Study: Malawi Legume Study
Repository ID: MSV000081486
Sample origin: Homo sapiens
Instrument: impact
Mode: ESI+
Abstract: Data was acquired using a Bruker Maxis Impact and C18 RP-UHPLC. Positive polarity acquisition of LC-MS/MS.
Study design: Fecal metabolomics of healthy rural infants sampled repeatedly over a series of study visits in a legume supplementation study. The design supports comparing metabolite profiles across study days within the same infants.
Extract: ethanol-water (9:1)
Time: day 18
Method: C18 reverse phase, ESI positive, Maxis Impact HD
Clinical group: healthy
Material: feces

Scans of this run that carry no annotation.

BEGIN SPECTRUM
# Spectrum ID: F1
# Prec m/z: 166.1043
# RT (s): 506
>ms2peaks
83.062 Th, 18
84.051 Th, 12
85.041 Th, 16
96.070 Th, 15
107.064 Th, 22
108.080 Th, 13
121.080 Th, 21
122.101 Th, 16
124.048 Th, 17
124.089 Th, 635
125.083 Th, 49
126.066 Th, 16
148.091 Th, 52
148.122 Th, 13
149.071 Th, 17
151.015 Th, 12
166.101 Th, 999
END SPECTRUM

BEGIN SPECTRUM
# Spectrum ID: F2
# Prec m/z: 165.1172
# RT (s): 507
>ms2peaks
83.061 Th, 47
84.048 Th, 79
109.079 Th, 39
123.081 Th, 50
124.090 Th, 999
125.077 Th, 100
139.933 Th, 40
148.090 Th, 109
149.084 Th, 39
165.118 Th, 283
END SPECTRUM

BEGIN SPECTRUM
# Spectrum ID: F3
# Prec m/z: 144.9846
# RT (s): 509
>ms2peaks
80.939 Th, 24
85.041 Th, 104
104.032 Th, 24
121.968 Th, 999
123.964 Th, 57
129.032 Th, 22
131.964 Th, 51
144.984 Th, 374
END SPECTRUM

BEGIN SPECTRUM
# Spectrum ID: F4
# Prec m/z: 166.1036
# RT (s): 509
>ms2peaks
84.048 Th, 41
107.061 Th, 17
115.966 Th, 15
121.028 Th, 23
121.077 Th, 11
122.075 Th, 15
122.092 Th, 24
123.096 Th, 15
124.090 Th, 669
125.076 Th, 113
125.093 Th, 143
137.107 Th, 15
142.970 Th, 14
148.091 Th, 42
166.101 Th, 999
END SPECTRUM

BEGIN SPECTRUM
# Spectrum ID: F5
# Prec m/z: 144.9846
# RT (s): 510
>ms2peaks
85.042 Th, 37
104.047 Th, 61
121.966 Th, 999
122.973 Th, 27
123.971 Th, 63
123.998 Th, 24
131.961 Th, 108
144.985 Th, 313
END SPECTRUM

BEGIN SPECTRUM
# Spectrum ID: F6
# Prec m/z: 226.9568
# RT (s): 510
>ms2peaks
90.978 Th, 999
118.984 Th, 78
133.094 Th, 91
139.976 Th, 107
155.976 Th, 65
158.965 Th, 97
168.045 Th, 91
170.029 Th, 68
179.984 Th, 71
184.982 Th, 65
186.076 Th, 55
204.164 Th, 104
209.079 Th, 81
226.955 Th, 136
END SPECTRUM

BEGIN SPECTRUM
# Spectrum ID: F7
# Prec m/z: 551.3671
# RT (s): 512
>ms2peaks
81.026 Th, 85
87.020 Th, 85
107.967 Th, 77
157.066 Th, 96
175.133 Th, 131
215.147 Th, 153
248.162 Th, 101
255.924 Th, 79
332.233 Th, 88
335.196 Th, 77
336.882 Th, 74
342.217 Th, 77
380.886 Th, 85
385.171 Th, 104
385.765 Th, 74
411.765 Th, 101
471.757 Th, 85
530.841 Th, 77
548.438 Th, 99
549.339 Th, 79
549.417 Th, 90
551.375 Th, 999
END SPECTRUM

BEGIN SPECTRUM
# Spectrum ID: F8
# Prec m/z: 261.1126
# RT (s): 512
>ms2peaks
90.976 Th, 999
134.101 Th, 404
150.089 Th, 361
163.082 Th, 382
171.083 Th, 340
176.120 Th, 680
179.136 Th, 595
182.894 Th, 361
204.090 Th, 510
259.155 Th, 361
259.290 Th, 638
END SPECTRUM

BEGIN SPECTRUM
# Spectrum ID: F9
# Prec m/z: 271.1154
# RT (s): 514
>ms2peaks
99.119 Th, 168
137.105 Th, 144
149.072 Th, 191
150.056 Th, 138
155.059 Th, 126
184.892 Th, 120
195.091 Th, 185
202.014 Th, 168
211.046 Th, 132
226.227 Th, 173
230.141 Th, 999
231.150 Th, 138
254.136 Th, 96
269.204 Th, 96
END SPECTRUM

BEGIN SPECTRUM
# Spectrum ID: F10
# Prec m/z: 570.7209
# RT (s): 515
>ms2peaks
81.030 Th, 185
85.102 Th, 84
97.018 Th, 107
117.093 Th, 136
153.013 Th, 91
158.961 Th, 94
169.039 Th, 136
184.889 Th, 188
185.114 Th, 101
190.902 Th, 94
264.069 Th, 88
273.886 Th, 88
283.097 Th, 91
385.844 Th, 120
442.056 Th, 114
447.294 Th, 101
447.434 Th, 91
527.251 Th, 91
567.981 Th, 136
568.207 Th, 107
568.415 Th, 117
570.717 Th, 999
END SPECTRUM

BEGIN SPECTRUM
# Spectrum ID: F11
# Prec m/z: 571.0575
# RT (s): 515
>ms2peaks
117.089 Th, 83
147.015 Th, 91
169.037 Th, 122
184.229 Th, 89
200.089 Th, 97
215.145 Th, 91
233.030 Th, 94
247.835 Th, 91
273.196 Th, 91
284.288 Th, 86
313.174 Th, 89
317.891 Th, 83
408.759 Th, 91
411.301 Th, 91
501.000 Th, 86
518.048 Th, 83
545.356 Th, 89
552.521 Th, 136
555.412 Th, 100
563.369 Th, 102
569.430 Th, 111
571.052 Th, 999
END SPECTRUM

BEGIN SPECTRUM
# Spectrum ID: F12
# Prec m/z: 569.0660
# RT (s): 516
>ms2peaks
117.090 Th, 999
184.884 Th, 442
186.122 Th, 326
198.994 Th, 326
215.150 Th, 273
226.957 Th, 389
233.175 Th, 379
256.914 Th, 263
265.275 Th, 273
272.967 Th, 284
282.288 Th, 326
283.275 Th, 337
291.218 Th, 358
309.325 Th, 294
311.305 Th, 337
311.327 Th, 463
312.299 Th, 337
346.777 Th, 347
362.921 Th, 305
515.351 Th, 347
517.578 Th, 494
520.545 Th, 294
END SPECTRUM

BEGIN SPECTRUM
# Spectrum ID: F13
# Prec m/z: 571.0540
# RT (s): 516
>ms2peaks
80.946 Th, 47
81.028 Th, 55
87.041 Th, 29
99.083 Th, 32
117.091 Th, 115
156.186 Th, 42
169.035 Th, 60
184.887 Th, 79
186.123 Th, 89
205.084 Th, 31
234.023 Th, 29
234.184 Th, 35
247.805 Th, 29
248.166 Th, 63
273.186 Th, 85
291.210 Th, 39
302.213 Th, 76
342.717 Th, 34
408.956 Th, 37
487.321 Th, 35
568.955 Th, 44
571.057 Th, 999
END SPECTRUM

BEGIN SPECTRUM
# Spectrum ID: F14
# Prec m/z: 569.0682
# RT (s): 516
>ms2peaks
81.032 Th, 924
117.091 Th, 870
175.132 Th, 935
215.146 Th, 999
226.953 Th, 559
244.178 Th, 311
252.884 Th, 354
255.151 Th, 311
273.188 Th, 344
282.284 Th, 516
284.807 Th, 365
302.827 Th, 440
311.311 Th, 365
328.819 Th, 333
331.198 Th, 322
362.896 Th, 311
392.898 Th, 322
505.336 Th, 644
517.328 Th, 569
524.347 Th, 354
545.895 Th, 419
567.269 Th, 354
END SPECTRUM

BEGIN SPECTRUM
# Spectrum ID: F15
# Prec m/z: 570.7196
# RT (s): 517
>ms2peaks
81.031 Th, 89
87.051 Th, 37
89.060 Th, 59
117.093 Th, 61
151.100 Th, 36
168.047 Th, 36
175.134 Th, 88
186.123 Th, 190
215.147 Th, 83
223.126 Th, 40
233.177 Th, 36
247.830 Th, 43
273.186 Th, 92
308.996 Th, 46
309.142 Th, 38
351.736 Th, 47
371.244 Th, 68
403.869 Th, 35
464.964 Th, 43
568.532 Th, 47
568.574 Th, 61
570.717 Th, 999
END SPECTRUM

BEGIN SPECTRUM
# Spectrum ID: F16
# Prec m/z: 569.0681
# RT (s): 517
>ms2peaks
81.032 Th, 681
99.078 Th, 290
117.090 Th, 570
175.138 Th, 336
184.891 Th, 635
186.123 Th, 999
190.905 Th, 280
215.145 Th, 252
226.949 Th, 290
243.089 Th, 252
286.136 Th, 299
289.185 Th, 299
291.223 Th, 336
294.944 Th, 290
322.710 Th, 318
325.211 Th, 560
342.776 Th, 252
352.806 Th, 355
362.929 Th, 868
429.284 Th, 336
457.329 Th, 280
553.870 Th, 299
END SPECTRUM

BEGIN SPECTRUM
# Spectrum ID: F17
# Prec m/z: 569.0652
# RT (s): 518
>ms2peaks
81.029 Th, 891
101.096 Th, 284
117.093 Th, 983
118.092 Th, 392
175.135 Th, 553
186.123 Th, 999
215.149 Th, 776
244.166 Th, 392
247.833 Th, 384
266.920 Th, 300
267.171 Th, 346
273.186 Th, 438
282.273 Th, 307
304.217 Th, 284
352.805 Th, 284
389.244 Th, 307
430.918 Th, 446
487.321 Th, 522
505.325 Th, 323
563.256 Th, 284
567.347 Th, 860
567.562 Th, 377
END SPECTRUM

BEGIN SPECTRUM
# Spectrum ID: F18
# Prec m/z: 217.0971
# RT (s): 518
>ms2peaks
80.947 Th, 999
90.979 Th, 640
135.069 Th, 656
142.122 Th, 281
148.938 Th, 297
174.103 Th, 609
175.112 Th, 453
200.110 Th, 281
END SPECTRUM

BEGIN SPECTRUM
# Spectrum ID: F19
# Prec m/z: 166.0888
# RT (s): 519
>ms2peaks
83.049 Th, 31
84.043 Th, 75
85.042 Th, 23
107.060 Th, 40
109.078 Th, 20
123.081 Th, 45
124.087 Th, 999
124.861 Th, 18
125.071 Th, 79
147.087 Th, 23
148.092 Th, 47
149.071 Th, 33
149.093 Th, 54
END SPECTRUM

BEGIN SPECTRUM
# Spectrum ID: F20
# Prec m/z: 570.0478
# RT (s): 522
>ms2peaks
90.974 Th, 286
117.091 Th, 339
157.123 Th, 199
186.129 Th, 415
195.966 Th, 181
209.141 Th, 228
215.149 Th, 187
231.095 Th, 199
239.017 Th, 205
247.828 Th, 783
389.261 Th, 228
409.270 Th, 199
439.306 Th, 193
443.004 Th, 193
448.325 Th, 187
457.883 Th, 205
467.303 Th, 181
504.442 Th, 181
525.171 Th, 234
568.388 Th, 240
568.424 Th, 193
570.041 Th, 999
END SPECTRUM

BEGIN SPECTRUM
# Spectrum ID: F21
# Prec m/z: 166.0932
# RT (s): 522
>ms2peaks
81.036 Th, 24
107.062 Th, 25
120.080 Th, 35
124.087 Th, 999
125.089 Th, 141
126.019 Th, 36
126.086 Th, 30
148.048 Th, 33
148.074 Th, 42
148.088 Th, 44
149.082 Th, 22
END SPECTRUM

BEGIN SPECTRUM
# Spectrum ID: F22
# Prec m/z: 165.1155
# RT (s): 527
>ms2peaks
83.060 Th, 99
84.044 Th, 44
91.051 Th, 59
107.038 Th, 38
107.053 Th, 38
119.975 Th, 61
122.073 Th, 38
124.086 Th, 999
125.063 Th, 106
125.092 Th, 80
126.078 Th, 40
148.086 Th, 254
149.079 Th, 47
149.989 Th, 49
165.114 Th, 757
END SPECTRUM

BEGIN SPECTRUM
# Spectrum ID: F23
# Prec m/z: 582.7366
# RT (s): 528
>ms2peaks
81.032 Th, 300
117.090 Th, 999
152.964 Th, 266
157.127 Th, 347
174.945 Th, 185
184.888 Th, 358
186.123 Th, 826
190.904 Th, 225
197.116 Th, 243
215.143 Th, 525
233.174 Th, 370
243.944 Th, 243
267.127 Th, 185
320.264 Th, 185
337.112 Th, 191
384.777 Th, 185
399.938 Th, 323
505.336 Th, 260
534.250 Th, 219
553.364 Th, 231
579.889 Th, 208
580.409 Th, 808
END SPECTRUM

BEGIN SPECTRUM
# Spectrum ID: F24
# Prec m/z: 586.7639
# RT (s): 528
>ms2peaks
81.030 Th, 266
99.081 Th, 159
117.090 Th, 999
118.092 Th, 244
175.133 Th, 566
184.895 Th, 167
186.126 Th, 639
195.974 Th, 189
213.109 Th, 197
215.147 Th, 287
233.175 Th, 304
285.241 Th, 154
291.210 Th, 176
305.875 Th, 197
343.163 Th, 176
345.229 Th, 159
351.222 Th, 154
389.253 Th, 176
423.162 Th, 163
487.325 Th, 214
554.347 Th, 154
583.377 Th, 214
END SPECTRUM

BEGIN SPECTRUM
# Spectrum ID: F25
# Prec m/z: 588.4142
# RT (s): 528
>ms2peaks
81.032 Th, 681
117.092 Th, 947
152.964 Th, 238
175.137 Th, 675
184.892 Th, 460
186.127 Th, 999
215.152 Th, 352
226.964 Th, 272
233.177 Th, 522
267.178 Th, 431
273.188 Th, 295
313.191 Th, 386
331.218 Th, 250
585.394 Th, 284
END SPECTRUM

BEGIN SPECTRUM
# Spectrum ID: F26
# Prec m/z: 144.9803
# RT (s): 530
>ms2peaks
80.941 Th, 16
85.039 Th, 29
86.035 Th, 19
102.070 Th, 17
104.045 Th, 20
117.980 Th, 25
121.943 Th, 47
121.967 Th, 999
131.963 Th, 107
144.983 Th, 306
END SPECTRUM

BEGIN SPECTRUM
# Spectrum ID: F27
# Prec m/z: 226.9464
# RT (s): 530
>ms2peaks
90.976 Th, 999
127.978 Th, 81
142.099 Th, 84
158.965 Th, 420
226.944 Th, 55
END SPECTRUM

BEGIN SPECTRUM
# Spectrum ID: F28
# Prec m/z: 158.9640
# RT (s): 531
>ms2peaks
90.976 Th, 999
91.976 Th, 54
99.082 Th, 57
END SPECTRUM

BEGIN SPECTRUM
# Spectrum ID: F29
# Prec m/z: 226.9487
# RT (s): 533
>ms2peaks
80.950 Th, 50
90.977 Th, 999
119.980 Th, 52
142.994 Th, 57
158.965 Th, 455
161.968 Th, 44
169.119 Th, 37
179.982 Th, 50
188.108 Th, 39
211.938 Th, 46
END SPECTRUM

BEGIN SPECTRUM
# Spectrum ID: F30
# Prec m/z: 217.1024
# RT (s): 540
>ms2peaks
80.950 Th, 136
148.935 Th, 59
176.110 Th, 41
176.955 Th, 43
178.059 Th, 29
178.122 Th, 30
189.102 Th, 43
191.103 Th, 29
204.090 Th, 36
217.106 Th, 999
END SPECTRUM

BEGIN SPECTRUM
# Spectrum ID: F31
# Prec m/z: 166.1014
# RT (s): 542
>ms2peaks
81.042 Th, 29
83.058 Th, 79
84.046 Th, 79
84.066 Th, 25
85.041 Th, 34
86.055 Th, 28
107.061 Th, 58
108.066 Th, 22
124.002 Th, 30
124.050 Th, 20
124.087 Th, 999
125.075 Th, 131
134.072 Th, 36
138.094 Th, 30
148.087 Th, 87
END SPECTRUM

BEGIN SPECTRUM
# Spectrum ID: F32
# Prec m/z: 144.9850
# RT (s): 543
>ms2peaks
85.042 Th, 44
86.041 Th, 10
86.055 Th, 12
100.106 Th, 18
101.067 Th, 16
102.065 Th, 14
103.035 Th, 13
104.045 Th, 13
121.966 Th, 999
122.971 Th, 42
123.962 Th, 32
129.027 Th, 18
130.062 Th, 18
131.961 Th, 108
144.983 Th, 290
END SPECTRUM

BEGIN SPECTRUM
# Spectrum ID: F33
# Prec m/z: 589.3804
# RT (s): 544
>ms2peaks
87.043 Th, 24
97.096 Th, 20
195.969 Th, 26
216.921 Th, 24
233.173 Th, 35
252.878 Th, 31
253.933 Th, 28
263.957 Th, 23
283.287 Th, 21
321.926 Th, 20
326.003 Th, 26
352.895 Th, 30
354.142 Th, 26
369.017 Th, 21
422.424 Th, 21
494.915 Th, 30
571.612 Th, 22
587.367 Th, 22
587.480 Th, 66
587.549 Th, 999
587.663 Th, 20
589.382 Th, 87
END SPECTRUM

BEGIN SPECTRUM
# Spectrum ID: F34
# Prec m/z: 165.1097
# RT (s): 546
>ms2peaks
107.060 Th, 47
118.962 Th, 40
122.072 Th, 40
123.094 Th, 66
124.088 Th, 999
125.068 Th, 33
125.087 Th, 57
126.053 Th, 33
126.079 Th, 30
147.072 Th, 34
148.088 Th, 173
END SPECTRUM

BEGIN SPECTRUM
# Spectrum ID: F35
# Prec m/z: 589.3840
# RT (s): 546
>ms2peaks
87.044 Th, 40
157.120 Th, 25
184.889 Th, 78
186.121 Th, 24
190.018 Th, 22
195.971 Th, 57
216.924 Th, 24
218.109 Th, 21
218.194 Th, 21
229.147 Th, 25
233.028 Th, 23
257.165 Th, 22
274.984 Th, 21
282.824 Th, 21
320.859 Th, 24
331.964 Th, 32
340.263 Th, 21
353.906 Th, 42
394.947 Th, 21
587.473 Th, 69
587.551 Th, 999
589.392 Th, 142
END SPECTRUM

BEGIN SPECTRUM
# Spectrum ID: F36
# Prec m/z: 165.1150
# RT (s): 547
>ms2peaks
83.060 Th, 94
84.045 Th, 147
93.057 Th, 31
94.066 Th, 31
97.075 Th, 37
107.063 Th, 38
110.094 Th, 33
111.874 Th, 35
121.051 Th, 25
124.009 Th, 27
124.086 Th, 999
125.071 Th, 38
125.088 Th, 27
125.108 Th, 31
130.065 Th, 38
146.089 Th, 31
148.087 Th, 165
149.072 Th, 39
149.093 Th, 76
165.112 Th, 501
END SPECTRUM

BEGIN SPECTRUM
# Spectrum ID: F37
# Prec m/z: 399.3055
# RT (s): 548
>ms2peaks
95.081 Th, 83
101.075 Th, 90
123.080 Th, 83
135.111 Th, 112
148.006 Th, 80
148.033 Th, 74
151.984 Th, 86
163.000 Th, 135
181.940 Th, 77
183.063 Th, 80
190.912 Th, 86
207.078 Th, 77
226.949 Th, 86
261.096 Th, 83
265.906 Th, 77
284.813 Th, 240
295.919 Th, 106
338.102 Th, 96
354.974 Th, 83
355.210 Th, 90
397.195 Th, 131
399.306 Th, 999
END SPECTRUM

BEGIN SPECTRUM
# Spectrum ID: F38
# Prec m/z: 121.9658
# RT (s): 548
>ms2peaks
82.067 Th, 126
95.063 Th, 97
121.967 Th, 999
END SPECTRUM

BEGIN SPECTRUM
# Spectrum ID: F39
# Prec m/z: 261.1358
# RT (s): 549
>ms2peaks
90.977 Th, 999
123.091 Th, 247
126.018 Th, 296
137.059 Th, 259
137.172 Th, 296
148.007 Th, 432
183.066 Th, 271
189.004 Th, 321
201.105 Th, 259
202.077 Th, 333
219.140 Th, 234
220.145 Th, 247
221.104 Th, 333
225.187 Th, 345
234.076 Th, 284
END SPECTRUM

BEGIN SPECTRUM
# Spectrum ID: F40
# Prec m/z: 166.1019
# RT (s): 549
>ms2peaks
83.057 Th, 29
84.045 Th, 47
97.103 Th, 14
108.000 Th, 8
124.088 Th, 617
124.113 Th, 12
125.052 Th, 14
125.078 Th, 64
138.107 Th, 9
139.085 Th, 14
148.086 Th, 36
148.938 Th, 18
149.080 Th, 29
163.085 Th, 8
166.098 Th, 999
END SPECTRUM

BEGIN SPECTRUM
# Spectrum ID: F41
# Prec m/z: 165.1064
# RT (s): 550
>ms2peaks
83.059 Th, 54
84.046 Th, 36
107.045 Th, 23
107.060 Th, 33
123.083 Th, 28
123.964 Th, 28
124.087 Th, 999
125.084 Th, 124
126.075 Th, 31
129.966 Th, 49
147.096 Th, 39
148.086 Th, 211
148.861 Th, 46
END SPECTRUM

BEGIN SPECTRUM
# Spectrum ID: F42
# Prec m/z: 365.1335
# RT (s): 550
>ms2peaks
80.946 Th, 136
90.976 Th, 192
105.071 Th, 61
151.096 Th, 93
158.964 Th, 317
165.115 Th, 87
193.084 Th, 61
208.103 Th, 70
216.922 Th, 134
226.954 Th, 261
227.070 Th, 93
230.009 Th, 52
251.129 Th, 96
252.740 Th, 55
267.058 Th, 102
321.064 Th, 81
322.184 Th, 55
331.181 Th, 75
336.312 Th, 67
345.214 Th, 73
347.194 Th, 84
365.136 Th, 999
END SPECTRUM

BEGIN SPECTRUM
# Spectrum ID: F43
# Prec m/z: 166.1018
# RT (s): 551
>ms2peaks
81.043 Th, 43
82.023 Th, 17
83.060 Th, 30
84.045 Th, 124
85.036 Th, 27
98.095 Th, 35
108.085 Th, 36
124.062 Th, 51
124.086 Th, 999
125.071 Th, 206
126.103 Th, 21
148.088 Th, 182
150.068 Th, 33
151.013 Th, 24
END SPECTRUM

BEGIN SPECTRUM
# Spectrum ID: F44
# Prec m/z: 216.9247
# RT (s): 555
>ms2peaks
80.948 Th, 999
82.943 Th, 466
90.978 Th, 266
106.988 Th, 306
110.071 Th, 227
111.908 Th, 360
122.085 Th, 280
135.092 Th, 266
150.935 Th, 280
173.990 Th, 360
174.095 Th, 227
176.070 Th, 266
176.088 Th, 320
186.090 Th, 320
201.118 Th, 346
215.122 Th, 266
END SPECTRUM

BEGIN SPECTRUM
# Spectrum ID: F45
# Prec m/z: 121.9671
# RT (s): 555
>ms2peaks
83.061 Th, 114
121.967 Th, 999
END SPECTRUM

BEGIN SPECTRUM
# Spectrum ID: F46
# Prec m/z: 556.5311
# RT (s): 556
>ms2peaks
87.043 Th, 463
89.061 Th, 246
133.088 Th, 253
157.126 Th, 217
216.921 Th, 608
238.979 Th, 297
256.140 Th, 239
287.703 Th, 232
342.770 Th, 253
389.016 Th, 217
389.129 Th, 239
464.997 Th, 224
520.537 Th, 362
538.517 Th, 398
553.297 Th, 290
553.349 Th, 340
553.853 Th, 746
554.347 Th, 500
554.429 Th, 594
554.543 Th, 232
554.871 Th, 478
556.537 Th, 999
END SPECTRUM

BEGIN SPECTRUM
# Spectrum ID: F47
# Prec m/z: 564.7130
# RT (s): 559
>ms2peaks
158.965 Th, 270
226.953 Th, 315
281.294 Th, 136
282.283 Th, 197
283.280 Th, 179
294.932 Th, 115
299.304 Th, 142
301.033 Th, 121
309.325 Th, 188
310.308 Th, 321
325.202 Th, 106
326.882 Th, 118
350.800 Th, 121
384.942 Th, 112
430.922 Th, 218
544.508 Th, 142
545.528 Th, 127
561.335 Th, 375
561.391 Th, 115
562.331 Th, 478
562.448 Th, 218
564.713 Th, 999
END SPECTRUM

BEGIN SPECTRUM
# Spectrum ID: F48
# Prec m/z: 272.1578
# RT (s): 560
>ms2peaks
83.009 Th, 129
90.963 Th, 135
132.106 Th, 168
135.002 Th, 348
148.087 Th, 185
184.886 Th, 163
188.133 Th, 213
205.069 Th, 180
209.154 Th, 152
213.122 Th, 112
215.065 Th, 196
226.962 Th, 152
227.201 Th, 90
229.162 Th, 107
230.141 Th, 999
230.855 Th, 152
231.138 Th, 455
232.127 Th, 95
232.157 Th, 196
252.197 Th, 95
270.279 Th, 494
END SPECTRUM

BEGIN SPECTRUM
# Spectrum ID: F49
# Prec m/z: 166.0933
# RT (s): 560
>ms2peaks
81.043 Th, 17
83.062 Th, 21
84.044 Th, 94
85.040 Th, 23
107.024 Th, 26
107.059 Th, 46
120.076 Th, 23
124.052 Th, 20
124.086 Th, 999
125.073 Th, 72
125.082 Th, 84
126.078 Th, 44
127.075 Th, 19
139.101 Th, 30
146.084 Th, 17
147.003 Th, 16
147.083 Th, 16
148.086 Th, 65
149.055 Th, 25
149.075 Th, 26
151.012 Th, 16
END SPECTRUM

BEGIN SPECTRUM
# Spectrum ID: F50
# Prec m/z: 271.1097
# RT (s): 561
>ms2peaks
85.105 Th, 98
87.979 Th, 127
90.974 Th, 80
101.922 Th, 117
118.954 Th, 113
134.996 Th, 98
148.090 Th, 84
160.088 Th, 113
163.091 Th, 122
165.992 Th, 155
177.092 Th, 98
179.109 Th, 89
189.065 Th, 94
189.117 Th, 94
213.007 Th, 94
230.138 Th, 999
231.105 Th, 94
231.139 Th, 155
232.038 Th, 103
232.072 Th, 94
254.132 Th, 188
254.240 Th, 150
END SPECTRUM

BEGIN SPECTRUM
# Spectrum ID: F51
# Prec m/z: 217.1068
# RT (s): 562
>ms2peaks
80.949 Th, 276
82.949 Th, 26
90.976 Th, 187
135.052 Th, 26
148.082 Th, 29
160.098 Th, 28
164.095 Th, 28
175.124 Th, 83
203.123 Th, 31
217.105 Th, 999
END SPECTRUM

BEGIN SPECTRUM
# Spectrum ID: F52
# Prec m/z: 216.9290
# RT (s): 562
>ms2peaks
80.946 Th, 999
90.977 Th, 523
98.065 Th, 355
110.073 Th, 187
158.957 Th, 196
166.944 Th, 261
173.062 Th, 215
189.125 Th, 233
END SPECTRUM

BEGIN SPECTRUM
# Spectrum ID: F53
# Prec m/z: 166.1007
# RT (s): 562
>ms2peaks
83.060 Th, 19
84.043 Th, 53
107.062 Th, 56
108.058 Th, 18
121.070 Th, 14
122.077 Th, 11
124.087 Th, 890
125.082 Th, 110
126.005 Th, 12
129.062 Th, 21
148.089 Th, 91
149.076 Th, 23
149.147 Th, 16
150.069 Th, 19
151.007 Th, 18
166.098 Th, 999
END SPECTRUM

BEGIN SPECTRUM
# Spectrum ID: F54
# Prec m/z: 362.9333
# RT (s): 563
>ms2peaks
80.947 Th, 68
90.976 Th, 999
126.028 Th, 53
148.014 Th, 62
158.964 Th, 427
170.025 Th, 62
190.896 Th, 71
191.023 Th, 74
193.072 Th, 111
195.110 Th, 74
197.032 Th, 71
213.014 Th, 59
214.006 Th, 71
217.084 Th, 108
226.953 Th, 538
243.033 Th, 53
279.144 Th, 59
293.195 Th, 53
317.723 Th, 53
344.079 Th, 130
361.158 Th, 189
361.221 Th, 53
END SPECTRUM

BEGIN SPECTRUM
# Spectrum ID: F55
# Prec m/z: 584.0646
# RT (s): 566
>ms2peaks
90.978 Th, 180
184.889 Th, 426
191.016 Th, 153
195.013 Th, 175
195.969 Th, 540
205.106 Th, 175
206.143 Th, 169
213.982 Th, 186
216.925 Th, 268
235.955 Th, 317
243.945 Th, 240
263.957 Th, 229
265.047 Th, 158
312.292 Th, 169
342.996 Th, 153
368.949 Th, 164
399.933 Th, 339
474.237 Th, 153
531.355 Th, 328
581.270 Th, 322
582.366 Th, 999
584.065 Th, 371
END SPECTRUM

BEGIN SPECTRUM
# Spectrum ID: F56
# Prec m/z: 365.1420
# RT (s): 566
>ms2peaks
90.977 Th, 999
101.069 Th, 135
148.050 Th, 103
158.938 Th, 113
158.965 Th, 702
162.999 Th, 189
184.890 Th, 131
191.016 Th, 126
217.017 Th, 140
226.954 Th, 990
243.111 Th, 113
252.885 Th, 131
256.266 Th, 149
284.031 Th, 131
291.151 Th, 153
293.085 Th, 121
297.138 Th, 117
304.079 Th, 171
307.146 Th, 126
321.929 Th, 108
327.119 Th, 103
363.183 Th, 351
END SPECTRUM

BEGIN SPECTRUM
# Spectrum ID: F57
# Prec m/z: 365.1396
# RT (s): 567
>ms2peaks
83.083 Th, 42
87.977 Th, 44
90.959 Th, 75
90.979 Th, 460
109.101 Th, 47
126.022 Th, 51
127.072 Th, 47
145.090 Th, 49
158.964 Th, 154
162.999 Th, 40
184.875 Th, 45
193.075 Th, 39
226.949 Th, 198
243.097 Th, 59
279.157 Th, 40
307.118 Th, 58
309.172 Th, 44
324.967 Th, 44
349.272 Th, 56
363.206 Th, 51
363.251 Th, 58
365.135 Th, 999
END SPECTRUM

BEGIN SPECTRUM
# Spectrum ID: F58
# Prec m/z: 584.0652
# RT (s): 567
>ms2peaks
115.081 Th, 246
121.107 Th, 90
147.060 Th, 123
184.892 Th, 135
195.970 Th, 153
263.957 Th, 177
269.043 Th, 96
310.962 Th, 105
315.888 Th, 99
331.956 Th, 129
351.005 Th, 120
360.063 Th, 99
368.975 Th, 117
379.981 Th, 90
399.929 Th, 114
402.063 Th, 93
453.238 Th, 93
494.903 Th, 102
537.257 Th, 111
581.333 Th, 141
582.365 Th, 999
584.069 Th, 228
END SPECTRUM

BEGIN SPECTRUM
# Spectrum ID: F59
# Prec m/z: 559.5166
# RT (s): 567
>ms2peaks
87.043 Th, 121
89.061 Th, 104
158.966 Th, 92
195.975 Th, 102
226.955 Th, 193
233.029 Th, 92
352.802 Th, 102
353.189 Th, 82
422.948 Th, 87
445.353 Th, 84
516.326 Th, 166
525.846 Th, 84
544.511 Th, 82
556.364 Th, 139
556.422 Th, 107
556.485 Th, 87
557.252 Th, 107
557.292 Th, 109
557.355 Th, 104
557.425 Th, 121
557.481 Th, 176
559.521 Th, 999
END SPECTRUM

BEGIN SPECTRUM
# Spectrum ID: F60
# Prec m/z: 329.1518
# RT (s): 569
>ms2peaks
80.022 Th, 490
80.945 Th, 490
90.979 Th, 529
124.085 Th, 646
132.002 Th, 470
145.102 Th, 588
151.029 Th, 607
155.064 Th, 470
158.967 Th, 999
160.051 Th, 392
165.091 Th, 392
166.099 Th, 548
183.064 Th, 392
206.129 Th, 490
207.124 Th, 725
225.075 Th, 568
253.144 Th, 548
287.120 Th, 470
287.166 Th, 451
289.174 Th, 666
327.143 Th, 548
327.211 Th, 470
END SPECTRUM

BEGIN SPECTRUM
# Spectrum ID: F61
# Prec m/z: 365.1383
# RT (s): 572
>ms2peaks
90.976 Th, 95
97.099 Th, 42
122.018 Th, 44
123.040 Th, 56
158.962 Th, 210
177.089 Th, 48
188.101 Th, 55
195.970 Th, 71
207.144 Th, 39
226.952 Th, 142
227.008 Th, 39
227.956 Th, 45
247.271 Th, 42
261.119 Th, 42
295.149 Th, 40
297.132 Th, 44
322.231 Th, 40
363.141 Th, 50
363.201 Th, 90
363.231 Th, 79
363.251 Th, 87
365.137 Th, 999
END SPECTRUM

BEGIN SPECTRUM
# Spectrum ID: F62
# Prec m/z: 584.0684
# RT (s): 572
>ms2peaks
158.963 Th, 166
191.012 Th, 107
195.974 Th, 355
226.948 Th, 205
234.186 Th, 111
236.023 Th, 101
251.020 Th, 117
255.116 Th, 94
265.102 Th, 91
282.281 Th, 146
283.258 Th, 98
293.207 Th, 107
363.200 Th, 111
386.960 Th, 104
399.933 Th, 166
494.901 Th, 189
540.954 Th, 104
572.332 Th, 101
581.297 Th, 107
581.325 Th, 120
582.364 Th, 403
584.062 Th, 999
END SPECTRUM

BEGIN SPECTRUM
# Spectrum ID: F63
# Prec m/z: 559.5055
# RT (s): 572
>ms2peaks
87.047 Th, 549
90.977 Th, 662
124.089 Th, 350
139.075 Th, 412
158.965 Th, 749
190.895 Th, 350
211.095 Th, 325
260.913 Th, 350
300.105 Th, 337
357.190 Th, 375
376.209 Th, 375
377.004 Th, 562
450.948 Th, 375
457.277 Th, 512
474.435 Th, 350
515.348 Th, 337
516.995 Th, 362
531.002 Th, 350
556.248 Th, 637
556.375 Th, 624
557.291 Th, 475
557.345 Th, 999
END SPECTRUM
